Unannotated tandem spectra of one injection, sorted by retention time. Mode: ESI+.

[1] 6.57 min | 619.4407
[
    mz[148.930]=19
    mz[186.947]=30
    mz[216.986]=43
    mz[240.959]=52
    mz[409.146]=21
    mz[411.161]=22
    mz[537.393]=22
    mz[577.327]=22
    mz[579.332]=54
    mz[619.434]=100
]

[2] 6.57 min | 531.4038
[
    mz[105.000]=51
    mz[123.120]=32
    mz[143.016]=77
    mz[216.982]=100
    mz[234.992]=54
    mz[326.172]=71
    mz[365.189]=34
    mz[366.159]=32
    mz[385.169]=61
    mz[488.250]=39
]

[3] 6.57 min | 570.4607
[
    mz[133.086]=99
    mz[177.107]=78
    mz[203.019]=77
    mz[254.070]=84
    mz[266.977]=62
    mz[275.107]=67
    mz[309.218]=64
    mz[368.353]=100
    mz[369.348]=64
    mz[535.763]=64
]

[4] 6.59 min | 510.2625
[
    mz[175.049]=80
    mz[227.075]=56
    mz[287.098]=72
    mz[311.139]=65
    mz[351.168]=57
    mz[369.180]=61
    mz[379.198]=100
    mz[381.215]=93
    mz[387.194]=59
    mz[407.192]=90
]

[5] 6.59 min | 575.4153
[
    mz[168.937]=9
    mz[240.954]=8
    mz[261.993]=8
    mz[289.184]=9
    mz[323.091]=8
    mz[409.140]=10
    mz[410.151]=11
    mz[502.884]=8
    mz[515.405]=8
    mz[575.412]=100
]

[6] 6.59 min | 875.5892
[
    mz[133.060]=10
    mz[189.129]=23
    mz[190.139]=9
    mz[215.143]=9
    mz[361.119]=9
    mz[361.177]=100
    mz[362.178]=21
    mz[537.394]=83
    mz[538.397]=45
    mz[539.386]=28
]

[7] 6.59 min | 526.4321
[
    mz[109.098]=67
    mz[133.088]=92
    mz[143.017]=84
    mz[146.993]=70
    mz[201.010]=100
    mz[227.201]=75
    mz[237.023]=90
    mz[269.063]=71
    mz[312.064]=76
    mz[330.246]=86
]

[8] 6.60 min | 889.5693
[
    mz[153.127]=8
    mz[340.150]=9
    mz[369.366]=8
    mz[376.314]=8
    mz[438.294]=10
    mz[537.391]=100
    mz[538.391]=36
    mz[539.411]=17
    mz[540.422]=8
    mz[703.677]=9
]

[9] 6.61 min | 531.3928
[
    mz[143.017]=55
    mz[186.920]=35
    mz[216.985]=64
    mz[234.992]=100
    mz[261.178]=38
    mz[329.201]=38
    mz[385.174]=58
    mz[403.186]=62
    mz[447.787]=54
    mz[511.963]=37
]

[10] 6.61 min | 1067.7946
[
    mz[264.204]=16
    mz[313.177]=83
    mz[385.177]=16
    mz[430.772]=21
    mz[494.483]=19
    mz[537.390]=52
    mz[545.863]=17
    mz[553.375]=100
    mz[554.389]=42
    mz[555.397]=40
]

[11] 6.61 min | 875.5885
[
    mz[226.943]=9
    mz[309.712]=11
    mz[327.866]=10
    mz[341.164]=9
    mz[361.176]=44
    mz[362.174]=12
    mz[386.088]=9
    mz[537.394]=100
    mz[538.395]=25
    mz[539.401]=18
]

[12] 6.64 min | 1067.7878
[
    mz[192.186]=12
    mz[313.177]=67
    mz[314.175]=24
    mz[345.145]=12
    mz[498.211]=11
    mz[537.388]=32
    mz[553.383]=100
    mz[554.384]=24
    mz[555.367]=17
    mz[592.085]=12
]

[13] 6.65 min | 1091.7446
[
    mz[240.955]=37
    mz[242.953]=22
    mz[409.144]=20
    mz[410.145]=13
    mz[411.144]=33
    mz[537.381]=14
    mz[577.330]=100
    mz[578.336]=41
    mz[579.330]=62
    mz[580.329]=25
]

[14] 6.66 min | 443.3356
[
    mz[109.106]=6
    mz[119.085]=5
    mz[144.082]=6
    mz[217.983]=5
    mz[221.906]=5
    mz[234.997]=6
    mz[342.046]=5
    mz[385.178]=5
    mz[423.470]=5
    mz[443.330]=100
]

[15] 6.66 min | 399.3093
[
    mz[143.052]=11
    mz[144.080]=9
    mz[144.958]=10
    mz[182.035]=9
    mz[196.013]=11
    mz[227.167]=10
    mz[229.106]=12
    mz[268.840]=9
    mz[397.226]=9
    mz[399.307]=100
]

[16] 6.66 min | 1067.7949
[
    mz[313.175]=63
    mz[315.172]=18
    mz[399.848]=15
    mz[537.398]=44
    mz[538.396]=16
    mz[550.392]=15
    mz[551.404]=20
    mz[553.384]=100
    mz[554.387]=58
    mz[555.391]=28
]

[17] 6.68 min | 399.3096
[
    mz[144.961]=7
    mz[190.949]=6
    mz[197.876]=6
    mz[200.973]=7
    mz[237.037]=6
    mz[245.015]=7
    mz[256.152]=6
    mz[259.203]=7
    mz[355.201]=6
    mz[399.306]=100
]

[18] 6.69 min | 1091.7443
[
    mz[152.954]=10
    mz[240.957]=19
    mz[242.953]=14
    mz[409.146]=32
    mz[410.134]=11
    mz[411.139]=14
    mz[577.333]=100
    mz[578.340]=34
    mz[579.331]=59
    mz[580.337]=23
]

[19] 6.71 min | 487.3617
[
    mz[141.910]=11
    mz[142.991]=18
    mz[147.113]=12
    mz[158.100]=12
    mz[322.089]=15
    mz[359.242]=14
    mz[407.093]=11
    mz[471.329]=12
    mz[485.101]=18
    mz[487.357]=100
]

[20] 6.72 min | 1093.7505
[
    mz[240.957]=22
    mz[242.956]=12
    mz[305.913]=7
    mz[409.145]=24
    mz[537.387]=8
    mz[577.331]=100
    mz[578.334]=29
    mz[579.327]=55
    mz[580.332]=10
    mz[581.324]=14
]

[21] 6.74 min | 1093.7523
[
    mz[240.957]=44
    mz[242.955]=14
    mz[409.145]=41
    mz[410.150]=15
    mz[411.144]=43
    mz[577.334]=100
    mz[578.336]=48
    mz[579.332]=92
    mz[580.330]=13
    mz[581.325]=24
]

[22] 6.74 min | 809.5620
[
    mz[243.165]=25
    mz[336.109]=22
    mz[340.939]=26
    mz[425.152]=26
    mz[427.251]=25
    mz[534.405]=33
    mz[536.805]=32
    mz[538.392]=32
    mz[767.506]=29
    mz[809.558]=100
]

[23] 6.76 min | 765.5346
[
    mz[155.051]=9
    mz[183.070]=14
    mz[192.896]=9
    mz[243.112]=9
    mz[309.687]=11
    mz[414.686]=9
    mz[537.393]=11
    mz[538.389]=13
    mz[538.434]=10
    mz[765.530]=100
]

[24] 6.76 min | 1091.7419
[
    mz[181.035]=9
    mz[240.957]=18
    mz[331.219]=8
    mz[409.146]=50
    mz[410.148]=8
    mz[411.143]=20
    mz[577.330]=100
    mz[578.337]=42
    mz[579.327]=36
    mz[580.329]=8
]

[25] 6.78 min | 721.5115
[
    mz[144.968]=9
    mz[197.921]=9
    mz[206.042]=8
    mz[206.107]=9
    mz[307.167]=8
    mz[339.130]=8
    mz[354.886]=8
    mz[397.103]=13
    mz[717.155]=8
    mz[721.502]=100
]

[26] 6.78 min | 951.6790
[
    mz[92.985]=8
    mz[207.166]=8
    mz[236.991]=8
    mz[273.143]=70
    mz[274.149]=35
    mz[433.254]=9
    mz[455.285]=8
    mz[537.393]=100
    mz[538.396]=47
    mz[539.393]=15
]

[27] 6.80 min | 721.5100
[
    mz[180.946]=10
    mz[218.072]=8
    mz[247.915]=7
    mz[306.104]=7
    mz[378.797]=9
    mz[415.035]=9
    mz[446.214]=8
    mz[537.402]=15
    mz[538.388]=8
    mz[721.507]=100
]

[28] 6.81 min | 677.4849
[
    mz[202.992]=5
    mz[275.074]=4
    mz[356.283]=4
    mz[481.268]=4
    mz[493.258]=4
    mz[537.396]=5
    mz[541.001]=4
    mz[595.175]=4
    mz[611.617]=4
    mz[677.479]=100
]

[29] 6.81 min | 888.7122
[
    mz[134.113]=9
    mz[190.947]=8
    mz[236.985]=9
    mz[298.921]=8
    mz[312.151]=8
    mz[339.401]=8
    mz[357.042]=8
    mz[374.302]=100
    mz[375.309]=41
    mz[537.392]=41
]

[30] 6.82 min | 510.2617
[
    mz[94.028]=67
    mz[161.069]=60
    mz[189.070]=64
    mz[215.117]=72
    mz[216.090]=63
    mz[301.120]=100
    mz[379.199]=66
    mz[381.216]=59
    mz[425.212]=58
    mz[492.255]=61
]

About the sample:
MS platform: maXis
This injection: extract: methanol; run type: standard; dose: 10 µM
Data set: NIH Pharmacologically Active Library
